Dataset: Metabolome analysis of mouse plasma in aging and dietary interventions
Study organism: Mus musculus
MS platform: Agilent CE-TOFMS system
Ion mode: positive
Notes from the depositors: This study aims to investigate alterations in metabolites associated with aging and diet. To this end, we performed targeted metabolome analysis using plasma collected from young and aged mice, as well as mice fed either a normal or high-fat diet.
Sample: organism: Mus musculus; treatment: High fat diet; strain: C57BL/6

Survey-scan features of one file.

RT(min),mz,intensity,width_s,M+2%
19.87,101.013,2.7e3,6,-
19.88,311.260,4.6e3,9,-
19.90,267.234,2.3e3,7,-
19.92,93.051,4.0e3,20,-
19.92,165.008,2.7e3,17,-
19.93,67.332,2.6e3,9,-
19.94,65.986,8.7e3,6,-
19.94,355.280,5.9e3,88,-
19.94,311.254,4.7e3,19,-
19.95,66.936,3.2e3,5,-
19.95,64.022,2.5e3,9,-
19.97,66.366,6.3e3,4,-
19.98,66.160,1.2e4,9,-
19.99,67.238,2.9e3,5,-
20.03,66.324,6.6e3,6,-
20.03,487.358,3.1e3,22,-
20.04,68.020,4.2e3,27,-
20.05,83.149,2.3e3,5,-
20.07,65.977,8.8e3,6,-
20.08,116.996,5.6e3,29,-
20.08,64.018,2.8e3,41,-
20.08,67.427,2.4e3,5,-
20.09,67.351,2.8e3,5,-
20.10,66.248,7.8e3,5,-
20.12,125.043,2.4e3,7,-
20.13,66.662,4.4e3,3,-
20.14,66.483,5.3e3,7,-
20.14,443.334,4.4e3,247,-
20.15,276.120,5.2e3,8,-
20.17,97.171,3.8e3,49,-
20.17,107.072,3.4e3,45,-
20.17,125.039,2.7e3,40,-
20.22,68.072,2.5e3,11,-
20.26,67.228,2.8e3,7,-
20.26,267.234,2.3e3,4,-
20.27,65.752,1.3e4,3,-
20.27,67.370,2.5e3,7,-
20.29,355.287,5.3e3,10,-
20.29,135.028,3.8e3,49,-
20.29,165.008,2.7e3,12,-
20.32,66.160,1.3e4,9,-
20.32,68.021,4.0e3,5,-
20.32,162.995,3.6e3,14,-
20.33,101.009,2.4e3,24,-
20.34,66.427,5.5e3,9,-
20.34,93.052,4.1e3,20,-
20.34,67.256,2.6e3,5,-
20.37,377.329,3.2e3,949,-
20.38,66.672,4.3e3,7,-
20.38,101.013,2.8e3,12,-
20.39,116.986,4.2e3,7,-
20.45,162.995,3.8e3,3,-
20.46,93.050,3.7e3,8,-
20.48,413.323,3.8e3,179,-
20.48,487.358,3.0e3,6,-
20.50,107.068,3.5e3,5,-
20.50,67.380,2.5e3,8,-
20.52,55.037,1.1e4,6,-
20.52,311.254,4.6e3,10,-
20.53,311.260,4.5e3,25,-
20.55,66.676,4.1e3,9,-
20.56,87.081,2.4e3,31,-
20.57,65.991,8.7e3,6,-
20.57,68.020,3.9e3,11,-
20.57,67.162,3.5e3,11,-
20.58,162.995,3.4e3,7,-
20.59,97.172,5.5e3,11,-
20.59,97.216,3.4e3,8,-
20.59,83.149,2.8e3,34,-
20.59,487.358,2.6e3,3,-
20.60,55.037,1.0e4,9,-
20.60,165.008,2.8e3,5,-
20.63,107.072,3.7e3,26,-
20.63,67.465,2.4e3,4,-
20.64,66.855,3.4e3,7,-
20.65,311.254,4.6e3,20,-
20.66,101.009,3.1e3,24,-
20.67,162.995,3.9e3,14,-
20.67,165.014,2.5e3,3,-
20.67,64.909,2.3e3,4,-
20.68,116.996,5.2e3,28,-
20.68,66.709,4.5e3,6,-
20.68,135.028,3.4e3,12,-
20.68,164.984,2.7e3,3,-
20.69,297.244,2.7e3,36,-
20.70,66.230,9.8e3,5,-
20.72,66.672,4.3e3,5,-
20.74,421.353,2.3e3,175,-
20.76,93.053,3.8e3,23,-
20.76,487.366,3.1e3,10,-
20.79,64.951,2.4e3,6,-
20.80,66.024,8.5e3,6,-
20.83,311.260,4.3e3,18,-
20.84,65.724,1.5e4,7,-
20.85,385.298,2.4e3,29,-
20.86,67.167,3.4e3,13,-
20.87,65.808,1.2e4,4,-
20.88,67.030,3.3e3,3,-
20.89,68.022,4.1e3,15,-
20.89,64.970,2.6e3,7,-
